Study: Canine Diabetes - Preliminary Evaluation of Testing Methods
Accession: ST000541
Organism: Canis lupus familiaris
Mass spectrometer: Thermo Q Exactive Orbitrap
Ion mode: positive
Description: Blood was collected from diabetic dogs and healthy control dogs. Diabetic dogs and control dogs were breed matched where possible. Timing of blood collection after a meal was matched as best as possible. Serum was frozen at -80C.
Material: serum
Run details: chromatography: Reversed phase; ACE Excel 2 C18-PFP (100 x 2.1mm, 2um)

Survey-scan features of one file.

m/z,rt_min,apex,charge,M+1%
245.076,1.40,3.4e6,1,9
186.112,1.41,1.5e6,-,-
134.081,1.44,1.9e7,1,5
156.063,1.44,1.4e6,-,-
159.969,1.47,3.4e6,-,-
130.097,1.51,8.4e6,1,6
275.106,1.51,1.0e7,1,15
142.061,1.52,2.4e7,1,5
124.050,1.52,1.4e6,1,5
274.103,1.52,9.1e7,-,-
547.198,1.52,5.2e6,1,25
141.066,1.54,1.1e7,1,5
123.055,1.54,5.9e6,1,6
112.050,1.55,1.5e6,1,5
244.092,1.55,2.5e6,1,10
146.092,1.56,3.4e6,1,6
143.118,1.60,2.9e6,1,8
130.050,1.77,4.7e7,1,5
169.035,1.77,7.4e6,1,6
152.032,1.77,3.0e6,1,6
134.534,1.77,2.5e6,1,1
132.065,1.79,6.5e6,1,5
204.097,1.79,3.1e6,1,8
168.065,1.84,2.4e6,1,9
114.055,1.85,1.7e6,1,7
139.050,1.92,3.5e6,1,7
155.081,1.95,6.1e6,1,8
182.103,1.96,1.7e6,1,6
137.046,1.96,1.6e7,1,5
159.027,1.96,1.5e6,1,5
157.097,2.03,2.6e6,1,8
87.044,2.08,2.2e6,1,5
142.061,2.08,2.1e7,1,6
258.108,2.08,1.9e7,1,11
515.209,2.08,4.3e6,1,23
112.050,2.14,9.2e6,1,4
228.097,2.14,3.3e6,1,9
455.188,2.15,1.8e6,1,25
160.096,2.15,6.7e6,1,7
116.070,2.15,4.5e6,1,6
132.102,2.18,3.9e8,1,7
86.096,2.18,2.6e7,1,6
154.083,2.18,3.1e6,1,7
220.100,2.21,1.1e7,1,9
130.050,2.21,6.6e6,1,5
101.023,2.26,2.4e6,1,5
128.045,2.27,7.1e6,1,4
244.092,2.27,3.3e6,1,10
110.528,2.29,1.7e6,1,1
122.036,2.29,2.2e6,-,-
153.040,2.41,3.2e6,1,6
142.164,2.45,2.2e7,1,6
141.158,2.45,2.5e6,-,-
86.096,2.47,4.3e7,1,6
132.102,2.47,7.1e8,1,7
138.122,2.47,2.6e7,-,-
154.083,2.47,9.7e6,-,-
133.099,2.47,2.5e6,-,-
91.113,2.48,1.5e6,-,-
134.105,2.49,2.4e6,1,6
166.072,2.51,1.9e6,1,9
132.143,2.51,1.7e6,-,-
160.133,2.76,1.7e6,1,8
126.066,2.81,2.4e6,-,-
258.108,2.82,6.0e6,-,-
139.050,2.83,2.9e6,1,7
162.058,2.85,5.0e6,1,7
88.023,3.31,2.7e6,-,-
140.068,3.31,1.5e6,1,6
182.081,3.35,1.2e8,1,10
165.054,3.35,1.0e7,1,10
188.101,3.35,8.7e6,1,3
136.075,3.35,6.3e6,1,8
204.063,3.35,5.4e6,1,10
204.134,3.68,1.7e6,-,-
214.107,3.69,2.2e6,1,11
164.074,3.70,2.4e6,1,7
147.047,3.70,3.4e6,1,7
204.123,4.45,1.6e7,1,10
79.018,4.78,3.7e6,-,-
122.057,4.93,1.4e6,-,-
100.076,4.95,2.8e6,-,-
120.981,5.14,1.5e6,-,-
102.970,5.14,2.8e6,-,-
148.976,5.14,1.5e6,-,-
84.960,5.31,1.6e6,-,-
268.103,5.63,1.0e7,1,11
229.154,5.82,4.4e6,1,12
198.209,5.88,3.0e7,2,27
132.475,5.88,1.5e7,3,27
395.410,5.88,2.2e6,1,27
202.180,5.95,2.0e6,1,12
174.123,5.95,2.0e6,1,7
182.985,5.99,2.9e6,-,-
137.046,6.09,1.6e7,1,5
269.087,6.09,8.8e6,1,12
234.115,6.09,2.6e6,1,11
291.069,6.09,2.1e6,1,11
99.531,6.19,7.3e6,-,-
284.098,6.22,4.0e6,1,13
